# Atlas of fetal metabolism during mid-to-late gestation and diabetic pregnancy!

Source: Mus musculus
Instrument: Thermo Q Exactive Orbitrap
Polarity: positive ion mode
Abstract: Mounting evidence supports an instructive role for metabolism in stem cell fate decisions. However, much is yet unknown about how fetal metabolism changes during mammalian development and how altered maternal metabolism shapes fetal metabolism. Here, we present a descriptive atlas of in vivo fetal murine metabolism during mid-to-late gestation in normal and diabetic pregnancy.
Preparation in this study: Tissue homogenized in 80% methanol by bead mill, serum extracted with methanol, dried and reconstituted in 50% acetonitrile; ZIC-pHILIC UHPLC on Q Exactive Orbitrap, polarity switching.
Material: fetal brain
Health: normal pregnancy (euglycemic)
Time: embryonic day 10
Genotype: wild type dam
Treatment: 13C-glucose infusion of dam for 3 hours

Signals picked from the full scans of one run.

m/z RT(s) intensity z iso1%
212.0105 7 5.1e4 - -
167.1540 11 2.6e4 - -
201.1847 14 4.6e3 - -
120.9723 21 4.0e3 - -
212.1145 28 1.3e4 - -
164.1279 31 4.2e3 - -
405.2218 35 5.0e3 - -
208.1542 35 3.9e3 - -
319.1656 42 4.7e3 - -
157.1697 45 4.9e4 1 9
91.0546 45 5.8e3 - -
224.0910 45 5.0e3 - -
645.1244 45 4.6e3 - -
388.3411 45 3.9e3 - -
233.9826 48 4.9e3 - -
239.1282 48 4.7e3 - -
164.1361 48 4.6e3 - -
312.1432 48 4.4e3 - -
226.0969 48 4.2e3 - -
212.1740 52 5.6e4 - -
171.0518 52 7.3e3 - -
211.1438 52 5.5e3 - -
268.1536 52 4.2e3 - -
181.1220 52 4.2e3 - -
212.0644 55 3.3e4 - -
118.1001 55 6.5e3 - -
161.1169 55 5.3e3 - -
313.9824 55 4.7e3 - -
123.1168 55 4.0e3 - -
78.9562 55 3.9e3 - -
318.9380 55 3.8e3 - -
212.0488 58 8.9e3 - -
104.0590 58 7.9e3 - -
100.0396 58 4.4e3 - -
212.0612 62 6.1e4 1 7
212.1307 62 5.1e4 - -
118.0723 62 5.6e3 - -
129.0909 62 4.2e3 - -
230.1171 62 3.8e3 - -
335.1568 66 5.6e3 - -
199.0962 66 4.7e3 - -
215.1570 66 4.2e3 - -
255.2314 69 4.9e3 - -
152.0703 69 4.8e3 - -
478.0270 69 4.2e3 - -
212.1276 73 7.0e4 - -
212.0532 73 1.8e4 - -
104.0822 73 7.9e3 - -
104.0743 73 4.9e3 - -
229.1988 73 4.5e3 - -
308.0901 73 4.4e3 - -
164.1279 73 4.4e3 - -
212.0589 79 5.6e4 - -
121.1011 113 1.5e5 - -
227.1273 113 1.4e5 - -
450.1754 113 1.3e5 - -
220.1538 119 1.1e5 - -
188.1474 122 1.4e5 - -
313.2729 122 1.3e5 - -
455.3331 122 1.1e5 - -
328.3399 125 1.3e5 - -
125.0709 125 9.9e4 - -
585.5315 125 8.0e4 - -
162.1123 128 1.1e5 - -
378.3475 128 9.7e4 - -
157.0858 128 6.9e4 - -
283.2166 128 5.5e4 - -
168.1227 131 1.3e5 - -
100.0760 131 7.8e4 - -
156.1018 135 1.2e5 - -
143.0813 135 1.2e5 - -
397.2707 135 9.6e4 - -
173.1284 138 1.6e5 - -
218.1747 138 1.4e5 - -
234.1332 138 6.2e4 - -
343.3141 138 5.3e4 - -
330.1694 138 4.9e4 - -
169.1221 138 4.8e4 - -
272.2945 141 1.2e5 - -
192.0687 141 1.1e5 - -
296.0980 141 1.1e5 - -
172.0966 141 7.9e4 - -
480.3151 141 7.9e4 - -
301.1065 141 6.6e4 - -
131.0702 141 5.4e4 - -
201.0854 141 4.6e4 - -
132.1018 144 6.3e4 - -
212.1762 144 5.8e4 - -
383.2168 144 5.2e4 - -
212.1051 144 4.8e4 - -
191.1104 144 3.0e4 - -
245.0992 147 7.3e4 - -
136.0214 147 5.8e4 - -
193.1333 147 4.4e4 - -
217.1067 147 4.3e4 - -
190.0497 150 5.4e4 - -
283.3301 150 4.6e4 - -
205.0857 150 2.9e4 - -
155.0813 150 2.7e4 - -
304.2994 153 5.1e4 - -
224.1854 153 2.2e4 - -
233.9144 156 9.5e4 - -
235.9126 156 8.9e4 - -
210.1335 156 7.6e4 - -
212.1264 156 6.9e4 - -
235.0801 156 5.6e4 - -
188.0916 156 5.0e4 - -
193.1071 156 3.4e4 - -
103.9555 156 3.2e4 - -
194.1386 156 2.9e4 - -
150.0582 156 2.2e4 - -
130.0863 160 1.2e5 - -
166.1072 160 6.7e4 - -
261.1206 160 6.6e4 - -
402.2113 160 3.8e4 - -
170.0923 160 3.4e4 - -
224.1207 160 3.2e4 - -
154.0496 160 2.3e4 - -
97.0400 163 3.7e4 - -
252.1438 163 2.8e4 - -
250.0929 163 2.6e4 - -
149.0807 163 2.1e4 - -
212.0329 166 1.5e4 - -
314.1791 166 1.4e4 - -
309.3256 169 1.2e5 1 22
175.0501 169 1.1e5 - -
212.1301 169 7.2e4 - -
146.0269 169 5.8e4 - -
262.0237 169 5.0e4 - -
317.1485 169 4.7e4 - -
147.0763 169 3.3e4 - -
204.0689 169 3.3e4 - -
215.1638 169 1.5e4 - -
380.0862 173 6.8e4 - -
139.0501 173 6.7e4 - -
236.1674 173 5.1e4 - -
138.0548 173 3.2e4 - -
196.1177 173 3.1e4 - -
189.1233 173 3.1e4 - -
159.0762 173 2.4e4 - -
252.1088 173 2.3e4 - -
212.1084 173 2.3e4 - -
129.0658 173 2.0e4 - -
216.0662 173 1.8e4 - -
89.1078 173 1.5e4 - -
148.1330 176 8.4e4 - -
212.0111 176 7.7e4 - -
256.0585 176 3.0e4 - -
145.0970 176 2.8e4 - -
332.1847 176 2.0e4 - -
254.1594 176 1.9e4 - -
225.1229 176 1.5e4 - -
83.0609 176 1.4e4 - -
148.0337 176 1.3e4 - -
164.0453 176 1.2e4 - -
174.1123 179 1.3e5 1 10
124.0394 179 7.0e4 - -
168.0654 179 4.0e4 - -
176.0916 179 3.7e4 - -
118.1227 179 1.9e4 - -
85.0653 179 1.9e4 - -
104.0990 179 1.6e4 - -
286.1028 179 1.3e4 - -
274.1645 179 1.3e4 - -
269.1602 179 1.2e4 - -
325.1429 179 1.2e4 - -
281.2946 182 1.0e5 - -
212.1764 182 9.7e4 - -
240.1015 182 4.2e4 - -
154.9901 182 2.1e4 - -
232.2475 182 1.9e4 - -
232.1915 182 1.9e4 - -
203.1024 182 1.6e4 - -
232.1420 182 1.4e4 - -
212.1277 186 9.3e4 - -
170.0810 186 7.1e4 - -
168.1018 186 3.9e4 - -
219.0181 186 3.4e4 - -
462.1485 186 1.5e4 - -
154.0610 186 1.2e4 - -
118.0613 186 1.2e4 - -
232.1444 186 1.1e4 - -
140.0341 189 7.3e4 - -
163.0500 189 2.6e4 - -
219.1337 189 2.0e4 - -
260.1600 189 1.5e4 - -
221.0150 189 1.2e4 - -
151.0613 189 1.2e4 - -
238.1797 189 1.2e4 - -
232.1133 189 8.9e3 - -
134.0811 192 5.9e4 - -
283.1032 192 2.6e4 - -
206.0808 192 2.3e4 - -
212.0719 192 1.7e4 - -
217.1795 192 1.2e4 - -
151.0865 192 1.1e4 - -
212.0155 195 6.5e4 - -
113.0348 195 2.7e4 - -
241.0000 195 1.2e4 - -
245.1126 195 1.1e4 - -
370.2328 195 8.9e3 - -
150.1124 198 5.2e4 - -
220.0808 198 3.0e4 - -
245.1491 198 2.2e4 - -
238.0928 198 1.9e4 - -
264.1590 198 1.1e4 - -
272.1495 198 1.0e4 - -
212.0642 202 5.9e4 - -
258.0734 202 3.5e4 - -
272.1171 202 3.5e4 - -
220.1526 202 3.4e4 - -
180.1017 202 2.2e4 - -
453.1869 202 1.9e4 - -
208.1179 202 1.4e4 - -
282.1516 202 1.3e4 - -
253.2634 202 1.2e4 - -
268.2185 202 1.1e4 - -
157.1222 202 1.1e4 - -
234.1701 202 1.0e4 - -
322.9094 202 1.0e4 - -
267.9852 202 8.9e3 - -
438.3779 202 7.5e3 - -
271.1136 205 9.6e4 - -
200.0916 205 7.1e4 - -
273.1203 205 5.8e4 1 19
479.1912 205 5.2e4 1 25
220.1065 205 2.6e4 - -
220.1089 205 2.3e4 - -
324.0909 205 1.9e4 - -
269.1006 205 1.9e4 - -
277.1987 205 1.8e4 - -
270.1807 205 1.1e4 - -
220.1033 205 1.0e4 - -
174.1276 205 9.7e3 - -
323.1806 208 6.4e4 1 16
228.2683 208 4.0e4 - -
220.2037 208 3.4e4 - -
391.9598 208 2.3e4 - -
464.2052 208 2.0e4 - -
365.2062 208 1.9e4 - -
221.1153 208 1.3e4 - -
118.0501 208 1.2e4 - -
372.0769 208 1.1e4 - -
81.0453 208 8.7e3 - -
202.1071 212 7.2e4 - -
258.1081 212 6.0e4 - -
184.0967 212 2.9e4 - -
246.1141 212 2.2e4 - -
400.8866 212 1.2e4 - -
156.0290 212 1.1e4 - -
284.1962 212 1.1e4 - -
278.2110 212 8.8e3 - -
228.2319 215 1.5e5 1 15
212.0117 215 8.1e4 - -
220.0299 215 3.5e4 - -
220.1287 215 2.5e4 - -
212.0535 215 2.2e4 - -
167.0449 215 2.0e4 - -
220.1270 215 2.0e4 - -
261.0283 215 1.8e4 - -
262.1929 215 1.7e4 - -
242.1125 215 1.4e4 - -
271.2739 218 7.5e4 1 16
182.1022 218 2.9e4 - -
200.1644 218 2.6e4 - -
135.0755 218 1.9e4 - -
191.0484 218 1.1e4 - -
213.0520 218 1.0e4 - -
137.0589 221 6.8e4 - -
114.0545 221 4.7e4 - -
182.0560 221 2.4e4 - -
156.0402 221 1.8e4 - -
175.1076 221 1.6e4 - -
262.1432 221 1.3e4 - -
180.0443 221 1.2e4 - -
178.1073 221 1.0e4 - -
160.0967 225 9.6e4 - -
248.1695 225 3.8e4 - -
165.1134 225 3.0e4 - -
127.0156 225 2.3e4 - -
180.0864 225 2.3e4 - -
234.9823 225 1.7e4 - -
303.1334 225 1.6e4 - -
99.0557 225 1.2e4 - -
355.1717 225 1.2e4 - -
215.1388 228 5.3e4 - -
90.0555 228 4.5e4 - -
114.0341 228 3.4e4 - -
136.0781 228 3.2e4 - -
347.1488 228 2.9e4 - -
220.2065 228 1.7e4 - -
171.0763 228 1.6e4 - -
152.0566 228 1.4e4 - -
236.1124 228 1.4e4 - -
255.1443 228 1.3e4 - -
195.0650 228 1.2e4 - -
178.0531 228 1.1e4 - -
76.0399 228 1.1e4 - -
237.1230 228 1.0e4 - -
276.1801 231 7.6e4 1 17
142.0862 231 6.6e4 - -
313.1750 231 5.3e4 - -
168.0323 231 3.0e4 - -
136.0484 231 2.5e4 - -
136.0443 231 2.5e4 - -
115.0867 231 2.4e4 - -
253.0927 231 2.2e4 - -
136.0670 231 2.0e4 - -
114.0699 231 1.7e4 - -
199.1565 231 1.4e4 - -
217.0818 231 1.4e4 - -
322.1019 231 1.4e4 - -
156.0653 231 1.0e4 - -
325.1534 235 4.3e4 - -
111.0555 235 3.2e4 - -
136.0796 235 3.1e4 - -
136.1049 235 2.8e4 - -
115.0634 235 2.7e4 - -
227.1246 235 1.5e4 - -
215.1024 235 1.4e4 - -
165.0756 235 1.0e4 - -
236.1295 235 9.9e3 - -
125.0598 235 8.8e3 - -
300.1201 238 1.2e5 1 12
166.1436 238 1.1e5 - -
166.0726 238 1.1e5 1 12
241.1542 238 9.0e4 - -
237.0865 238 4.7e4 - -
166.0782 238 4.2e4 - -
114.0989 238 3.9e4 - -
302.1381 238 3.4e4 - -
148.1331 238 3.3e4 - -
152.0375 238 2.6e4 - -
192.0864 238 2.4e4 - -
385.1962 238 1.9e4 - -
114.0631 238 1.7e4 - -
225.1343 238 1.3e4 - -
232.1177 238 1.1e4 - -
326.1454 238 1.0e4 - -
161.1001 238 9.7e3 - -
200.2371 241 1.3e5 1 16
377.1733 241 1.1e5 1 16
226.0820 241 5.8e4 - -
404.2172 241 3.6e4 1 34
210.0501 241 3.4e4 - -
188.0679 241 3.3e4 - -
149.0597 241 2.3e4 - -
331.1644 241 2.2e4 - -
212.1488 241 2.1e4 - -
103.0545 241 2.1e4 - -
190.0862 241 1.5e4 - -
210.1136 241 1.5e4 - -
122.0601 241 1.4e4 - -
185.0574 241 1.2e4 - -
246.1443 241 1.2e4 - -
240.1703 241 1.2e4 - -
182.0480 241 1.1e4 - -
332.1696 245 1.1e5 1 16
114.0553 245 9.9e4 - -
298.1140 245 5.8e4 - -
166.0791 245 4.9e4 - -
166.0803 245 3.6e4 - -
198.1334 245 3.4e4 - -
324.1283 245 2.7e4 - -
361.1387 245 2.4e4 - -
400.1602 245 2.4e4 - -
336.1920 245 1.9e4 - -
166.1406 245 1.6e4 - -
131.0703 245 1.4e4 - -
158.0963 245 1.3e4 - -
202.0142 245 1.3e4 - -
91.0541 245 1.1e4 - -
131.0491 245 1.0e4 - -
231.1236 245 1.0e4 - -
270.1542 248 8.6e4 - -
166.0292 248 7.8e4 - -
166.1106 248 6.5e4 - -
166.0634 248 6.2e4 - -
150.0760 248 4.0e4 - -
149.0807 248 3.9e4 - -
166.0499 248 3.6e4 - -
212.1084 248 2.7e4 - -
329.0836 248 2.6e4 - -
114.0802 248 2.4e4 - -
100.1125 248 2.3e4 - -
147.1127 248 2.0e4 - -
143.1178 248 1.6e4 - -
254.1230 248 1.4e4 - -
205.0472 251 4.1e4 - -
302.1592 251 4.0e4 - -
288.0912 251 2.0e4 - -
406.1329 251 1.9e4 - -
126.0662 251 1.8e4 - -
356.1540 251 1.4e4 - -
154.0497 251 1.2e4 - -
293.0466 251 1.1e4 - -
258.0807 254 1.5e5 - -
212.0605 254 1.1e5 - -
164.0374 254 9.1e4 - -
298.1663 254 7.9e4 - -
